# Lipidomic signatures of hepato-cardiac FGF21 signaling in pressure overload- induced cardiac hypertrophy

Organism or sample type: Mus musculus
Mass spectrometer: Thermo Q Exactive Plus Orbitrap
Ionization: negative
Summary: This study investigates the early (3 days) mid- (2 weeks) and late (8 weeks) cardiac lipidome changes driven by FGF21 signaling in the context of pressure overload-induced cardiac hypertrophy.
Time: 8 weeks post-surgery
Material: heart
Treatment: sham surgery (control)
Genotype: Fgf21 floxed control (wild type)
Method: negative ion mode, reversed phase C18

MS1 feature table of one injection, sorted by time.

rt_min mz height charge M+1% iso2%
9.62 206.8499 1.9e5 - - -
9.62 725.4016 1.3e5 - - -
9.62 207.0043 7.1e4 - - -
9.62 267.0063 6.6e4 - - -
9.64 212.8486 3.5e5 - - -
9.64 182.8605 2.4e5 - - -
9.64 586.4976 1.9e5 1 47 -
9.64 650.4466 1.2e5 1 66 -
9.64 724.4008 9.8e4 - - -
9.64 176.8576 7.2e4 - - -
9.64 467.0340 6.3e4 - - -
9.64 230.9870 6.2e4 - - -
9.64 559.0412 6.1e4 - - -
9.64 251.1400 6.1e4 - - -
9.64 664.5142 6.0e4 - - -
9.65 159.9744 3.2e5 - - -
9.65 582.5302 1.4e5 - - -
9.65 180.8548 1.3e5 - - -
9.65 781.5578 1.2e5 - - -
9.65 211.8492 1.1e5 - - -
9.65 160.9726 9.8e4 - - -
9.65 208.8483 9.0e4 - - -
9.65 293.1797 8.2e4 - - -
9.65 607.0222 7.0e4 - - -
9.65 940.4640 6.9e4 - - -
9.65 913.4451 6.1e4 - - -
9.65 609.0383 6.0e4 - - -
9.66 326.1882 2.6e5 - - -
9.66 728.4016 1.9e5 1 39 35
9.66 726.4019 1.2e5 - - -
9.66 709.6469 1.1e5 - - -
9.66 722.4022 1.1e5 - - -
9.66 904.4814 9.9e4 1 76 -
9.66 206.8783 8.0e4 - - -
9.66 395.0154 7.0e4 - - -
9.66 543.0465 6.2e4 - - -
9.66 615.0462 5.9e4 - - -
9.68 212.9973 7.4e4 - - -
9.68 230.9881 6.6e4 - - -
9.69 633.0372 6.3e4 - - -
9.69 209.0035 6.2e4 - - -
9.69 206.9878 6.1e4 - - -
9.69 949.4898 5.8e4 - - -
9.71 953.4852 8.7e4 1 71 -
9.73 628.5524 7.1e4 - - -
9.77 183.8551 6.0e4 - - -
9.78 308.9981 6.1e4 - - -
9.80 333.8567 3.6e5 - - -
9.80 369.0361 7.0e4 - - -
9.80 244.9169 6.6e4 - - -
9.82 212.9102 1.2e5 - - -
9.83 1235.8007 1.1e5 1 64 -
9.83 792.6042 8.2e4 - - -
9.84 906.6247 2.7e5 - - -
9.87 219.8748 1.0e5 - - -
9.87 215.8453 7.4e4 - - -
9.88 178.8577 1.2e5 - - -
9.89 791.6013 3.4e5 - - -
9.89 894.6246 1.8e5 1 63 -
9.89 247.8922 1.1e5 - - -
9.89 197.8514 5.8e4 - - -
9.90 217.8776 3.0e5 - - -
9.90 183.9162 2.0e5 - - -
9.90 907.6282 1.5e5 1 37 -
9.90 376.8361 9.3e4 - - -
9.90 173.8813 7.3e4 - - -
9.90 184.8630 6.8e4 - - -
9.91 674.5137 2.1e5 1 40 -
9.91 182.9183 7.3e4 - - -
9.92 216.8532 1.6e5 - - -
9.92 178.8574 1.3e5 - - -
9.93 878.5931 3.1e5 - - -
9.93 804.5773 9.3e4 - - -
9.95 202.8564 1.2e5 - - -
9.96 243.9057 2.1e5 - - -
9.96 240.9112 9.7e4 - - -
9.96 762.5456 6.9e4 1 57 -
9.96 197.8557 6.9e4 - - -
9.96 236.8415 6.7e4 - - -
9.97 780.5557 2.3e5 - - -
9.97 227.9066 1.6e5 - - -
9.97 200.8504 1.4e5 - - -
9.97 195.8543 6.0e4 - - -
9.97 230.9882 5.9e4 - - -
9.99 258.9008 3.1e5 - - -
9.99 332.8560 2.1e5 - - -
9.99 259.9010 8.1e4 - - -
10.01 752.5613 2.2e5 1 42 -
10.01 171.8842 2.0e5 - - -
10.02 349.8172 9.7e4 - - -
10.02 341.8848 9.5e4 - - -
10.02 274.8961 7.6e4 - - -
10.02 925.4915 7.5e4 1 56 -
10.02 245.8159 7.4e4 - - -
10.04 190.8583 9.9e4 - - -
10.04 826.5774 7.0e4 - - -
10.07 840.6125 2.5e5 - - -
10.07 814.5980 1.9e5 1 47 22
10.08 842.6196 6.2e4 - - -
10.08 565.0489 6.1e4 - - -
